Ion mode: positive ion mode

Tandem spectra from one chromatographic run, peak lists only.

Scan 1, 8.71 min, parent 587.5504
87.0578 = 10; 173.0769 = 7; 219.1150 = 8; 259.1158 = 7; 310.2984 = 7; 326.9266 = 9; 370.7925 = 7; 429.2918 = 11; 585.4827 = 11; 587.5545 = 100

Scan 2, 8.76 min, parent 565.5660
281.2985 = 11; 282.2813 = 53; 283.2865 = 9; 299.3072 = 21; 309.3273 = 18; 310.3105 = 60; 311.3135 = 13; 327.3336 = 17; 328.3289 = 4; 565.5691 = 100

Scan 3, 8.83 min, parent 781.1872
152.0447 = 7; 175.1399 = 6; 299.0673 = 13; 306.8923 = 6; 372.1041 = 14; 442.9578 = 5; 447.1331 = 7; 552.8368 = 5; 632.8269 = 5; 781.1852 = 100

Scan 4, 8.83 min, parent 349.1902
269.2108 = 75; 289.9692 = 100; 292.0789 = 61; 321.9137 = 68; 333.2225 = 68

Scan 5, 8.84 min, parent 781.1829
176.0927 = 8; 227.0406 = 5; 442.7356 = 5; 443.1216 = 5; 445.1047 = 5; 447.1140 = 10; 449.0119 = 5; 452.7680 = 5; 779.4998 = 6; 781.1844 = 100

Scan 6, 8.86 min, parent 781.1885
124.0884 = 6; 291.8323 = 11; 361.0280 = 10; 362.0284 = 7; 371.0946 = 12; 400.7463 = 9; 505.3604 = 6; 598.8303 = 6; 613.1965 = 6; 781.1896 = 100

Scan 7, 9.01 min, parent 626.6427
190.9036 = 27; 245.9393 = 13; 248.9112 = 10; 267.9428 = 11; 284.8175 = 9; 416.9679 = 12; 541.0153 = 12; 622.0383 = 12; 623.0334 = 100; 624.0353 = 31

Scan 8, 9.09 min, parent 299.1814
90.9758 = 8; 100.0752 = 7; 158.0181 = 7; 202.0983 = 6; 253.1693 = 16; 299.1816 = 100

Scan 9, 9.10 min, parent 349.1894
90.9810 = 16; 283.0533 = 5; 349.1848 = 100

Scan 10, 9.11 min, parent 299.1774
107.0666 = 81; 199.1266 = 62; 208.8816 = 81; 214.1188 = 88; 239.2391 = 73; 240.1285 = 100; 260.8517 = 77

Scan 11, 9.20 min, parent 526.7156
188.9081 = 10; 189.0886 = 8; 190.9010 = 100; 191.9144 = 12; 192.9062 = 10; 246.0692 = 11; 268.8209 = 8; 295.1463 = 11; 360.9982 = 10; 523.4896 = 8

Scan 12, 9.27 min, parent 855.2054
189.0096 = 9; 190.9014 = 17; 261.1313 = 11; 285.9920 = 9; 299.0629 = 9; 371.0982 = 22; 371.1361 = 10; 445.1295 = 9; 839.6925 = 9; 855.2055 = 100

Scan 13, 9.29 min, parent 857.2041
179.0676 = 10; 190.9012 = 16; 358.8121 = 14; 381.1891 = 11; 419.3264 = 10; 532.9333 = 9; 534.3798 = 10; 553.6680 = 11; 855.2102 = 100; 857.2042 = 60

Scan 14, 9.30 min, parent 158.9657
90.9738 = 100; 115.9637 = 18; 117.9533 = 12; 132.1017 = 22; 135.9681 = 13; 140.0654 = 13

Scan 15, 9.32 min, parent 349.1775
113.0609 = 4; 151.1019 = 6; 178.8822 = 4; 185.8909 = 6; 189.0185 = 5; 232.0417 = 4; 293.1337 = 7; 349.1820 = 100

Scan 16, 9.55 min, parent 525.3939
190.9002 = 100; 191.8868 = 9; 191.9064 = 16; 197.9778 = 10; 208.9180 = 14; 228.0056 = 10; 357.1905 = 9; 457.0096 = 11; 523.2294 = 10; 525.3915 = 77

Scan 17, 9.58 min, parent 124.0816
96.0445 = 100

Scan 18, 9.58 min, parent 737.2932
90.9784 = 7; 173.0793 = 10; 190.8988 = 8; 281.1970 = 10; 345.1242 = 8; 431.9522 = 9; 457.2578 = 10; 569.3840 = 100; 570.3861 = 27; 571.8223 = 7

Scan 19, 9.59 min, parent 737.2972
109.1045 = 7; 236.1147 = 7; 401.1876 = 7; 458.2617 = 21; 539.2614 = 7; 543.7184 = 8; 569.3866 = 100; 569.4905 = 8; 570.3818 = 56; 613.2980 = 7

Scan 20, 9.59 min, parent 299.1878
95.0873 = 62; 133.0874 = 51; 148.0533 = 73; 163.1481 = 62; 199.0030 = 70; 214.9986 = 59; 253.1786 = 100; 253.8700 = 65; 283.1758 = 43

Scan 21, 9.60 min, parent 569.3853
80.9477 = 100; 141.0148 = 45; 161.0942 = 46; 162.9960 = 42; 184.8863 = 45; 250.9097 = 46; 311.3229 = 65; 428.8418 = 49; 533.3729 = 46; 566.6048 = 45

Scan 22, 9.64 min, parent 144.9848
120.0641 = 8; 121.9667 = 100; 123.9616 = 8; 127.0377 = 4; 127.0796 = 7; 131.9626 = 24

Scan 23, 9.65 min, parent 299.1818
168.9193 = 4; 184.8952 = 9; 217.8818 = 5; 251.8663 = 5; 252.8649 = 5; 282.2718 = 8; 283.1755 = 10; 297.1690 = 5; 299.1828 = 100

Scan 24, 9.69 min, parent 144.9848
88.0778 = 6; 103.9562 = 6; 117.9590 = 4; 117.9791 = 9; 121.9663 = 100; 123.9638 = 6; 131.9614 = 35; 133.9583 = 5; 144.9810 = 35

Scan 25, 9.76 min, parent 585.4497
80.9483 = 7; 120.9748 = 3; 190.9021 = 7; 202.9955 = 4; 264.9656 = 4; 308.2938 = 5; 478.8002 = 4; 528.3936 = 4; 583.4212 = 4; 585.4487 = 100

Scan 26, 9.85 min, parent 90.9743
78.9999 = 19; 87.9850 = 28; 88.0047 = 100; 89.0014 = 18

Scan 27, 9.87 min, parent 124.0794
83.0595 = 100; 84.0552 = 49; 107.0586 = 33

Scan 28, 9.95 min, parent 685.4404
82.9456 = 8; 200.9823 = 11; 226.9523 = 8; 284.8142 = 8; 285.8098 = 18; 423.8596 = 11; 424.2043 = 10; 516.0270 = 9; 623.0309 = 8; 685.4388 = 100

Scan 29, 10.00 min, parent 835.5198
158.9659 = 8; 173.0778 = 100; 174.0894 = 14; 217.0991 = 7; 260.9445 = 8; 366.9882 = 7; 367.0553 = 14; 669.0005 = 8; 685.4581 = 8; 686.4409 = 10

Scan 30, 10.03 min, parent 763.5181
101.0717 = 100; 102.0712 = 16; 103.0736 = 10; 133.9768 = 10; 198.8618 = 7; 213.0117 = 9; 399.0341 = 8; 430.2118 = 9; 607.3746 = 8; 666.2971 = 9

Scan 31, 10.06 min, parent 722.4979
439.2052 = 8; 495.2655 = 13; 551.3293 = 7; 607.3890 = 7; 663.4505 = 14; 664.4547 = 11; 685.4366 = 100; 686.4395 = 29

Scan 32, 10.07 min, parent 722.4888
495.2646 = 6; 551.3240 = 5; 607.3887 = 5; 663.4563 = 20; 664.4611 = 3; 685.4358 = 100; 686.4367 = 19

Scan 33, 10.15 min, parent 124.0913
84.0456 = 65; 108.0690 = 46; 115.9624 = 100

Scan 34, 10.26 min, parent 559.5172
80.9518 = 8; 82.9431 = 8; 90.9792 = 8; 184.8863 = 13; 209.0781 = 10; 226.9539 = 18; 309.1339 = 8; 443.0172 = 9; 557.0295 = 9; 559.5203 = 100

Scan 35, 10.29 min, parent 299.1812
115.0485 = 4; 158.9667 = 4; 165.0139 = 5; 184.8889 = 4; 231.0559 = 4; 232.1469 = 3; 233.0376 = 4; 253.1775 = 4; 276.0487 = 4; 299.1805 = 100

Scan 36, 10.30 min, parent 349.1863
88.0768 = 5; 100.1122 = 6; 134.9850 = 5; 189.1428 = 3; 263.0458 = 4; 279.1519 = 3; 347.1747 = 8; 349.1839 = 100

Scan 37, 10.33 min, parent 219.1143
161.0173 = 7; 193.9769 = 10; 217.1029 = 100; 219.1114 = 73

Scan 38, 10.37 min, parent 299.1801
80.9475 = 5; 90.9789 = 11; 125.0219 = 6; 132.9934 = 8; 162.9969 = 6; 184.8891 = 6; 185.8821 = 5; 252.0722 = 5; 273.0114 = 6; 299.1830 = 100
